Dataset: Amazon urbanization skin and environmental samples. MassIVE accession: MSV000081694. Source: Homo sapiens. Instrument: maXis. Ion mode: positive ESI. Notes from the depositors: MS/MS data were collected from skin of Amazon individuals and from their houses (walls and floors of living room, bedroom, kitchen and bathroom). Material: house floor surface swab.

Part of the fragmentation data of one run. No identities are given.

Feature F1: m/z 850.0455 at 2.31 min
strong (>30%): 807.9992
medium (5-30%): 205.0473 229.0369 243.0890 283.1233 300.9194 306.1355 307.9748 308.0306 317.9308 319.9332 325.0921 336.0510 337.9414 353.0429 359.9456 388.1271 409.9631 422.0910 422.5078 500.0235 541.0270 543.9627 583.9633 588.1358 601.1423 603.0839 635.9703 642.1484 675.9573 677.0017 693.9677 714.9698 766.1960 808.9892 850.0446

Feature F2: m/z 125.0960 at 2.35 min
strong (>30%): 84.9604 107.0884 125.0981
medium (5-30%): 102.9677 106.0405 112.0352

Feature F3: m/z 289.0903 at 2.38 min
strong (>30%): 123.0427 139.0389 289.0903
medium (5-30%): 125.0632 139.0724 140.9920 147.0473 149.0934 151.0392 151.0973 161.0536 165.0596 169.0533 175.1207 179.0786 189.0572 193.8711 203.0538 205.0759 207.0636 209.0407 213.1015 218.1752 219.0600 221.0920 224.0698 229.0151 231.0866 236.0611 243.0972 247.1070 254.0142 255.1167 259.0611 270.1003 272.1495

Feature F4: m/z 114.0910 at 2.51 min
strong (>30%): 114.0906
medium (5-30%): 91.0050 95.0817 97.0634

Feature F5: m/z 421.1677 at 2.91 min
strong (>30%): 421.1691
medium (5-30%): 109.0297 137.0561 209.0820 249.1104 363.1617
weak (<5%): 81.0323 165.0901 167.0695 171.0252 171.1058 172.1009 188.0718 190.0563 190.1029 205.0864 219.1072 221.0477 227.1605 231.0996 239.1624 241.0743 250.0685 251.0760 253.1357 267.1646 268.0823 305.1545 306.1639 332.0616 335.1625 364.1653 383.1419 404.0955 405.1032 405.1534

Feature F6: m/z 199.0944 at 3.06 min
strong (>30%): 121.0986 181.0883 199.0948
medium (5-30%): 91.0544 93.0687 95.0526 95.0833 99.0438 107.0830 111.0400 111.0819 114.0984 115.0389 123.0813 124.0736 128.9480 136.0784 136.1224 138.0614 139.0372 139.0724 140.0478 147.1143 153.1305 163.0757 164.1162 165.0929 167.0679 175.0260 176.9751 177.0095 180.1043 181.0500 181.1223 183.1075 191.0195

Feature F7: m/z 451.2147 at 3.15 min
strong (>30%): 451.2155
medium (5-30%): 141.0961 181.0505 195.1051 225.1144 227.1072 247.0917 249.1072 249.1491 253.1060 265.1437 267.1600 268.1675 269.0854 273.1361 323.0919 393.2042 449.2327
weak (<5%): 101.0763 109.1046 125.0989 145.1152 170.1217 189.1258 197.0788 209.0739 209.1588 211.0665 212.0670 225.0954 254.1127 255.1596 259.1158 273.0426 326.1616 327.6533

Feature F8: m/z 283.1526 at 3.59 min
strong (>30%): 283.1509
medium (5-30%): 97.0615 99.0431 100.0535 101.0597 102.0921 107.0878 111.0790 113.0572 115.1030 117.0585 119.0838 121.0996 125.0610 127.0699 141.0985 155.1068 165.0942 170.0636 175.1156 181.1235 183.0988 195.0979 201.1250 207.1384 223.1346 224.1413 229.1213 231.1352 237.1009 247.1709 249.1476 255.0896 265.1437 265.2574 266.1727

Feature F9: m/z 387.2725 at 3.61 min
strong (>30%): 205.1309
medium (5-30%): 107.0863 161.0991 178.1194 183.1032 183.1503 185.1140 206.1352 217.1605 385.2948
weak (<5%): 121.0978 133.1042 137.0588 151.1151 155.1149 157.0930 179.0780 179.1212 191.0415 193.1218 206.1629 207.0993 209.1127 215.0884 221.1412 223.1651 255.0960 293.1762 337.1073 337.1966 351.2562 352.1862 368.2116 369.1982 369.2548 371.2156

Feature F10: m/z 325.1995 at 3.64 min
strong (>30%): 325.1978
medium (5-30%): 85.0630 107.0842 117.0900 119.0868 120.0826 121.1012 135.0807 137.0588 137.0937 139.0729 141.0945 143.0009 143.1068 149.0983 151.0790 153.0902 163.0760 163.1366 167.1090 177.0918 181.0481 183.0989 199.0585 209.1534 212.0436 249.1497 291.1970 306.1852 309.2101 323.1438
weak (<5%): 165.1293 187.0806 241.1340 263.1165 283.1467

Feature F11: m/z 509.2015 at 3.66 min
strong (>30%): 181.0499
medium (5-30%): 182.0524 199.0600 267.1541 325.0897 343.1034 344.1071
weak (<5%): 109.0303 137.0630 200.0651 207.0616 283.1576 295.1469 325.1638 325.2008 326.0949 493.3026

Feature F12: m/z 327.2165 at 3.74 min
strong (>30%): 81.0715 99.0443 107.0860 109.0627 111.0800 121.0999 125.0974 143.1072 147.1170 149.0991 151.1113 155.1067 163.1121 167.1079 183.1041 208.1387 209.1541 227.1611 233.1535 273.1835 291.1602 291.1944 293.1753 293.2139 309.1680 309.2070 310.2067 311.1898 325.1963 327.2205
medium (5-30%): 95.0870 107.0501 109.0998 119.0853 127.0729 307.1895

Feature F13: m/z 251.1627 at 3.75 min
strong (>30%): 251.1599
medium (5-30%): 95.0546 103.0767 107.0872 108.0893 111.0442 117.0929 123.0747 124.0493 133.1032 147.1192 151.1126 153.0543 155.1061 169.0989 173.0931 177.0942 177.1233 191.1404 193.1051 193.1247 197.1317 205.1215 206.1278 209.0867 212.1015 215.1029 215.1437 218.0725 225.1604 232.0919 232.1422 235.1384 236.0703 239.1224 249.1521

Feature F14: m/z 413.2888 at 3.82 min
strong (>30%): 93.0700 95.0850 99.0452 125.0947 127.1140 131.0811 137.0960 153.0890 155.1058 159.1128 177.1268 187.1123 191.1434 195.0865 195.1199 209.1170 225.1074 227.1635 239.1431 239.1626 249.1473 259.2066 293.2157 295.2253 325.1527 359.2573 377.2335 377.2640 379.2468 395.2791 411.1908 411.2331 411.2696
medium (5-30%): 149.0964 296.2325 376.2527

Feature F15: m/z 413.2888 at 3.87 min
strong (>30%): 93.0706 109.1003 125.0982 127.1139 137.0948 145.0997 147.1170 155.1069 165.1277 179.1074 183.1380 189.1274 193.1576 199.0792 201.1321 207.0991 209.1530 295.2294 307.1585 359.2614 377.2682 378.2725 379.2451 393.2610 395.2766 396.2895 398.2541 405.2632 411.2357 411.2691
medium (5-30%): 133.1011 207.1363 225.1454 233.1471 359.2183 361.1776

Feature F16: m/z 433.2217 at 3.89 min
strong (>30%): 131.0496 187.1099 203.0696 249.1451 307.1684 308.1723 349.1778 361.1814 431.2201
medium (5-30%): 87.0418 95.0493 107.0476 108.0523 123.0424 133.0652 133.0853 145.0638 147.0809 157.0640 167.0677 173.0945 177.0563 179.0664 181.0497 187.0762 189.1267 211.1088 225.1100 227.1219 239.0900 249.1098 263.1281 283.1682 319.1763 362.1814 433.2278

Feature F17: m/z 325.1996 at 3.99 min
strong (>30%): 95.0843 99.0460 121.0607 125.0630 159.1219 163.1134 209.1528 249.1483 289.1838 307.1884 323.1527 323.1855 325.2036
medium (5-30%): 83.0473 107.0852 109.0637 109.1016 123.0782 124.1224 127.1126 138.9670 155.1092 163.0747 167.0693 167.1091 186.0734 197.1056 229.0774 266.1574 271.1622 290.1833 291.1530 291.1936 304.1633 308.1936 309.1677

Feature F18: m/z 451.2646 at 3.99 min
strong (>30%): 449.2502 451.2655
medium (5-30%): 89.0595 102.0680 115.0817 124.0781 125.0943 133.0872 155.0964 167.1059 169.0897 177.1124 193.0942 193.1255 215.1270 225.1103 227.1269 243.1243 245.1390 249.1490 251.1285 267.1570 277.1485 279.1138 279.1578 287.1498 291.1523 296.1658 413.2147 417.2562 431.2349 433.2446 434.2554 435.2739 436.2797 449.7569

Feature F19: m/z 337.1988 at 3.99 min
strong (>30%): 337.1988
medium (5-30%): 99.0439 105.0684 107.0852 108.0489 113.0624 141.0890 143.0652 147.0856 160.0587 163.0792 168.1387 175.1532 181.0501 183.1032 187.1220 187.1488 190.0866 191.0554 195.1459 196.1394 198.0932 219.1397 219.1750 224.1266 244.1039 265.1431 269.1311 273.1378 301.1798 318.1598 319.1925 321.2031 335.1821 335.2162 335.2811

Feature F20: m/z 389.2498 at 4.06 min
strong (>30%): 389.2502
medium (5-30%): 125.0571 125.0965 127.0743 129.0519 149.0241 153.0936 167.0736 173.1322 189.0845 191.0725 191.1046 192.0708 205.1219 217.0854 217.1402 230.0821 231.0844 237.0888 253.1214 275.0656 276.0860 293.2134 333.1712 337.1051 339.1229 351.1171 352.1272 353.2318 369.1265 370.1379 371.2022 373.1822 373.2066 387.1420 387.2318

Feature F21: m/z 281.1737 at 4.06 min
strong (>30%): 87.0455 97.1031 109.0297 111.0840 113.0591 119.0825 123.0813 127.1108 134.0935 145.0637 145.1030 149.0941 155.1079 157.1161 175.1102 177.0385 185.0305 189.1638 219.1550 220.1235 221.1163 223.0858 237.0906 245.1536 246.1485 247.0872 249.1425 263.1674 265.1490 281.1708
medium (5-30%): 138.0637 184.1026 197.0863 237.1431 245.0674 262.1516

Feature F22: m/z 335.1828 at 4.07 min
strong (>30%): 335.1823
medium (5-30%): 121.1000 155.1074 162.1023 165.0939 179.1052 193.1245 195.1013 213.1683 220.1029 229.1514 333.1992
weak (<5%): 89.0603 90.0612 97.0282 99.0458 107.0872 109.1030 137.0623 137.0964 143.0794 157.0546 173.1323 175.1550 207.0961 211.0663 211.1397 212.1363 241.1618 243.1312 273.1508 283.2171 290.2206 299.1963 318.2232 333.1679

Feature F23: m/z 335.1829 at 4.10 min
strong (>30%): 335.1819
medium (5-30%): 93.0687 107.0584 119.0861 123.0792 155.1075 159.1158 173.1429 177.0943 177.1286 179.0904 183.1000 187.1052 195.1021 195.1191 221.1306 244.1100 247.1729 259.0709 259.1541 261.1485 272.1169 299.1837 317.2045 318.2087
weak (<5%): 86.0948 95.0876 151.0980 157.1021 173.0853 182.0829 183.0807 210.1028 215.1409 239.1304 315.2393

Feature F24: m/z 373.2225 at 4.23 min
strong (>30%): 89.0602 95.0856 107.0864 111.0816 123.0791 125.0972 127.0766 140.1035 151.0417 157.0927 165.1309 175.1155 209.1174 214.1214 227.1302 245.1356 287.0911 311.2140 355.2489 371.2108 373.2211
medium (5-30%): 109.0276 131.0538 153.0949 215.1398 231.0845 242.1553 273.0916 287.1483 296.1874 300.1785 307.2113 309.1937 337.1890 354.2265 355.2093

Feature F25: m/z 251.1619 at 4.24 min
strong (>30%): 251.1616
weak (<5%): 99.0451 99.0775 101.0622 107.0851 109.0609 121.0637 121.1043 122.0598 123.0804 137.1007 151.0735 152.1187 155.1124 163.1443 170.1216 175.1103 175.1339 188.1017 189.1611 191.1035 193.0954 196.0919 200.0931 207.0793 209.1465 211.0642 217.1605 220.1059 228.1023 229.0882 230.0822 232.1858 233.1232 235.1630 245.0737

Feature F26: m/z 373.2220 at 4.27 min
strong (>30%): 125.0936 373.2225
medium (5-30%): 95.0895 107.0871 119.0866 123.0835 139.0730 141.0888 145.0671 168.1083 169.1273 175.1392 183.0979 186.1383 197.1121 208.0961 209.1217 217.1513 227.1245 239.1254 267.1418 277.1761 291.2017 295.1892 312.0984 313.1388 316.2085 322.0953 335.2204 353.1905 353.2239 353.2660 355.2705 357.2334 371.2101 371.2439

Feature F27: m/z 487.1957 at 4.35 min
strong (>30%): 325.1434
medium (5-30%): 133.0636 177.0542 178.0620 191.0704 245.0817 326.1463 327.1469 485.2300
weak (<5%): 93.0686 147.0424 147.0809 153.0548 179.0695 185.0953 271.0965 451.2605

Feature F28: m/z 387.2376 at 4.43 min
strong (>30%): 387.2371
medium (5-30%): 95.0836 97.1003 107.0858 109.1060 125.0943 137.0983 155.0628 157.0900 167.1070 167.1450 171.1016 181.0834 181.1237 183.1002 189.1098 193.1244 199.1343 213.0899 215.0679 216.1099 227.1305 251.1611 267.1580 283.1735 295.1878 310.2082 334.2436 351.2181 351.2452 352.2267 367.2550 369.2204 369.2639 385.2557 385.2903

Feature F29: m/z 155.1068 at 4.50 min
strong (>30%): 95.0843 109.0994 111.0840 125.0988 137.0941 137.1356 139.0794 151.0710 155.1083
medium (5-30%): 85.0245 85.0667 91.0601 113.0370 113.9604 127.1103 137.0588 140.0824
weak (<5%): 98.0649

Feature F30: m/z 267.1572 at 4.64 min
strong (>30%): 267.1564
medium (5-30%): 95.0465 95.0869 109.0671 110.0701 110.1056 114.0908 121.0649 124.1201 126.9243 133.0997 136.1201 137.0984 153.0174 155.1074 161.1394 167.0930 172.0927 177.0862 183.1317 191.0607 193.1189 201.0926 209.0780 215.1349 223.0855 225.1111 231.1267 233.1470 235.1030 243.1665 244.1036 249.1089 249.1500 249.1853 259.1603

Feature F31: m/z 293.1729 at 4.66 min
strong (>30%): 107.0851 111.0833 123.0425 123.0799 147.0782 193.0802 209.1155 229.1658 275.2030 276.1642 277.1418 277.1768 277.2154 293.1709
medium (5-30%): 95.0837 114.9729 123.1144 127.0766 129.0564 133.0688 133.0909 147.1144 153.0887 158.1053 160.1189 177.1248 183.1344 205.0901 206.0906 217.1604 232.0980 236.1344 257.1225 270.1036 274.2196 291.1605

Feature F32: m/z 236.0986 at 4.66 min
strong (>30%): 227.0576 236.0970
medium (5-30%): 82.0261 93.0667 94.0764 97.1031 113.0624 121.0671 127.0754 131.0106 137.8559 143.1056 147.1192 151.0490 153.0223 159.1151 160.0586 164.0648 164.1132 169.0213 169.0730 172.0771 177.0876 178.0744 178.1222 189.1639 191.1404 201.0983 204.1176 208.0961 213.1828 214.0749 217.1019 217.1927 226.1040 226.2296

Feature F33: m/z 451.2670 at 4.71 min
strong (>30%): 415.2343 449.2502 451.2624
medium (5-30%): 99.0410 108.0572 125.0938 135.0784 135.1062 139.0771 166.0596 183.0966 193.1188 209.1569 223.0760 227.1299 228.1564 245.1377 249.1436 267.1555 278.2154 282.1743 283.0800 284.1413 293.2136 299.1459 305.1737 307.1503 308.1652 309.1703 343.2285 366.1771 416.2379 433.2478 435.2309 437.2805 449.2900

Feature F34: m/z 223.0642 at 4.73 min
strong (>30%): 207.0322 209.0113 223.0637
medium (5-30%): 109.1015 118.0802 123.0438 125.0518 127.0699 129.0925 146.0577 149.0618 149.0984 163.1112 174.0831 177.1655 178.9961 183.0862 189.0162 191.0011 196.9735 207.1393 208.0345 208.8797 210.0129 210.9931
weak (<5%): 123.0791 135.0784 152.0671 158.0152 163.0731 164.9846 165.0849 192.0071 192.9980 207.1050 212.0030

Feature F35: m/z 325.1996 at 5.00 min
strong (>30%): 83.0719 84.0540 105.0745 135.0900 161.0966 165.0263 165.1293 167.0711 181.0956 191.1432 218.0844 250.1730 255.1754 285.0072 285.2803 291.1927 307.1911 307.2274 323.1816 325.1971
medium (5-30%): 95.0488 107.0819 109.1018 110.0644 141.1598 168.0794 177.0914 181.1598 185.0307 223.1395 230.1185 256.1417 263.1635 279.1104 309.1707 309.2117

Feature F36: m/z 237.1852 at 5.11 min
strong (>30%): 127.0751 127.1093 151.1096 155.1085 221.1610 226.1190 237.1873
medium (5-30%): 95.0837 99.0795 109.0277 109.0995 121.0998 123.0769 134.0660 142.0563 143.1199 145.1041 147.0710 156.0795 159.1193 164.0648 177.1339 178.1230 179.1398 192.1450 193.1576 193.1853 195.1355 203.1446 209.1385 214.0924 215.1058 219.1758 221.1571 227.1126 235.1305

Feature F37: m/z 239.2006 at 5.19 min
strong (>30%): 79.0545 83.0853 95.0469 95.0839 97.1007 107.0873 111.1134 119.0826 121.0300 123.0818 127.0728 134.1051 137.0542 137.0937 137.1292 139.1123 147.1240 151.0759 156.1044 177.1593 178.1247 179.1132 186.0949 187.0616 193.1908 194.2007 202.1031 203.1445 205.0844 211.2025 220.1728 221.0832 221.1866 223.1721 223.2077 239.2037

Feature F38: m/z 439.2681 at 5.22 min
strong (>30%): 439.2686
medium (5-30%): 83.0490 86.0966 97.1016 99.0834 115.1115 125.0962 127.1125 143.1103 152.1064 159.1193 171.1058 183.1051 186.0569 207.1337 209.1155 209.1615 214.2378 227.1293 239.1224 242.1353 255.0578 261.1901 274.1505 287.1405 289.1083 301.2058 317.3322 322.1989 385.2800 421.2590 422.4057 423.2271 425.2456 430.2293 437.2582

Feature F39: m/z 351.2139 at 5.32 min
strong (>30%): 351.2146
medium (5-30%): 89.0573 91.0550 93.0696 107.0840 117.0692 125.0610 133.0826 133.1124 150.1390 151.0742 159.1218 162.0618 174.1330 179.1061 183.0798 199.0006 201.1292 201.1622 211.1182 211.1500 216.8529 219.2160 221.1512 249.1425 251.1580 258.1819 265.1569 292.1715 299.0670 307.2336 327.1205 334.1603 335.2592 349.1950 349.2361

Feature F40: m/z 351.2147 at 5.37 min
strong (>30%): 317.2097 349.1953 349.2432 351.2140
medium (5-30%): 97.0478 99.0478 105.0663 123.0461 135.1200 141.0889 149.0643 151.1028 161.0662 167.1065 181.0554 183.1775 193.0444 195.0976 206.1620 217.1546 235.1762 246.1455 247.1696 249.1175 257.1512 257.1909 263.0924 287.1956 304.2047 305.1590 331.2108 334.2148 335.2201 335.2873 341.1580 349.1587
